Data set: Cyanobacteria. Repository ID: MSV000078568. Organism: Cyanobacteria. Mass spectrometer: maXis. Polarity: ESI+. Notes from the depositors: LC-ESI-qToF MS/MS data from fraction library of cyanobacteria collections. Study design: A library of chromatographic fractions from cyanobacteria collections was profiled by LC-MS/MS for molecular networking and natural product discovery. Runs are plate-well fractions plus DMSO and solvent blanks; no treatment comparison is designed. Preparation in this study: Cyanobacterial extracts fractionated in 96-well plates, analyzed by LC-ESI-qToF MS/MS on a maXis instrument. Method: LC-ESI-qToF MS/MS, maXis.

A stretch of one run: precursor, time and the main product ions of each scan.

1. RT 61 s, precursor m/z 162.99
97.97 12
98.96 11
102.00 13
104.98 17
105.98 56
106.98 14
114.98 74
117.97 11
122.00 18
122.49 13
123.49 21
123.99 27
126.50 11
126.97 14
131.00 21
134.92 11
134.96 11
137.48 58
141.00 11
141.98 12
143.00 17
143.06 11
143.99 11
144.49 17
144.99 100
146.48 22
153.99 22
162.97 42

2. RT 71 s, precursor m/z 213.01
90.48 19
90.98 6
91.48 10
97.99 24
99.40 7
99.49 9
107.00 29
108.00 8
108.49 7
109.50 6
112.53 6
116.01 36
125.98 7
127.52 7
129.49 9
137.00 100
137.50 12
138.00 7
138.50 9
146.01 89
146.39 6
146.51 8
147.01 9
152.99 6
157.52 6
173.04 6
176.01 18
176.51 6

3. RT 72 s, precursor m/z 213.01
62.46 8
64.82 7
90.48 38
91.48 12
94.02 7
97.71 9
97.99 36
98.99 8
99.49 13
100.49 8
107.00 21
107.50 7
108.49 16
116.00 32
116.50 8
125.99 7
129.49 7
134.98 7
135.05 11
137.00 95
138.00 11
146.01 100
146.51 8
147.00 13
155.13 7
157.52 10
176.01 34
195.00 9

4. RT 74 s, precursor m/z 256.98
63.26 6
117.18 6
131.09 6
132.94 6
134.96 60
135.89 11
135.92 6
151.92 6
154.96 7
162.95 8
176.95 7
178.94 100
179.97 6
180.94 6
181.12 6
189.16 6
196.96 9
199.97 6
200.99 6
205.95 9
212.96 10
214.93 6
218.46 6
219.00 7
219.10 9
235.99 7
254.96 7
256.96 10

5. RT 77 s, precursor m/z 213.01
90.48 34
90.52 7
90.99 9
97.99 38
98.99 8
99.49 15
107.00 36
108.00 9
108.49 8
116.00 42
118.50 7
119.89 6
127.51 8
129.49 7
134.98 16
137.00 100
137.50 15
138.00 22
146.01 93
146.51 16
147.00 9
157.51 14
176.01 14
176.51 17
177.01 11
213.07 7
213.16 8
213.18 9

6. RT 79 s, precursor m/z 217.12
90.48 17
91.48 11
91.72 9
92.48 9
97.99 45
98.99 22
99.49 19
107.00 26
108.00 9
108.50 13
116.00 38
117.00 15
134.95 12
137.00 83
137.50 14
138.00 19
138.50 18
139.00 14
140.49 9
146.01 100
147.01 23
148.00 25
159.01 10
176.01 17
177.01 15
177.95 11
215.11 9
217.10 22

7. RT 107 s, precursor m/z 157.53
65.38 4
90.48 24
92.63 4
97.99 62
98.49 4
98.99 7
99.49 11
99.59 4
106.97 4
107.00 100
108.00 13
108.50 8
115.97 6
116.01 39
117.50 7
118.00 5
125.01 12
137.00 70
137.50 10
138.00 15
138.49 7
146.01 46
147.00 9
147.50 6

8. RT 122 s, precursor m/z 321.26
110.88 5
137.00 5
162.97 100
163.98 7
164.97 12
166.97 6
167.94 5
173.06 5
174.96 4
180.98 21
216.94 5
240.99 27
242.98 20
246.94 4
250.17 5
262.99 5
291.94 7
319.23 5
321.24 7

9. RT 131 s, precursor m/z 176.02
53.69 7
74.97 9
76.24 7
78.83 9
90.48 43
90.98 14
91.48 7
97.99 80
98.50 7
98.99 7
99.49 45
101.00 31
107.00 58
108.49 28
111.00 7
116.00 60
116.51 9
117.50 7
125.01 20
129.49 13
136.90 11
137.00 100
137.50 20
138.00 32
138.49 18
145.98 8
146.01 38
147.00 36

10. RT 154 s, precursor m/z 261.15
47.52 4
54.96 5
56.28 5
134.95 11
136.95 4
149.94 4
162.97 7
175.06 4
179.95 4
180.94 7
181.12 4
182.02 4
182.94 7
183.10 4
185.11 8
186.11 4
193.99 4
196.96 4
202.96 4
214.96 4
216.94 4
218.97 4
219.09 5
223.12 4
231.94 6
259.11 8
260.93 4
261.13 100

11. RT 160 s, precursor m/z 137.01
85.05 6
87.30 7
90.48 33
92.48 8
97.99 80
98.49 5
98.82 7
98.99 6
99.49 51
102.49 6
105.98 6
107.00 100
107.50 10
108.00 11
108.49 15
109.06 6
110.99 7
114.99 7
116.00 61
116.50 5
116.55 7
117.50 6
118.51 15
121.04 7
125.01 24
127.51 13
134.98 10
137.08 13

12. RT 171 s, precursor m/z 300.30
100.44 3
123.11 4
131.10 3
139.13 4
140.01 4
140.14 6
147.00 3
156.07 3
162.98 5
171.13 4
185.11 3
209.47 4
222.97 4
223.94 5
225.89 4
240.99 4
254.02 4
257.25 7
257.57 4
259.16 3
261.04 4
261.75 4
264.48 4
266.43 4
275.25 4
299.95 3
300.20 3
300.28 100
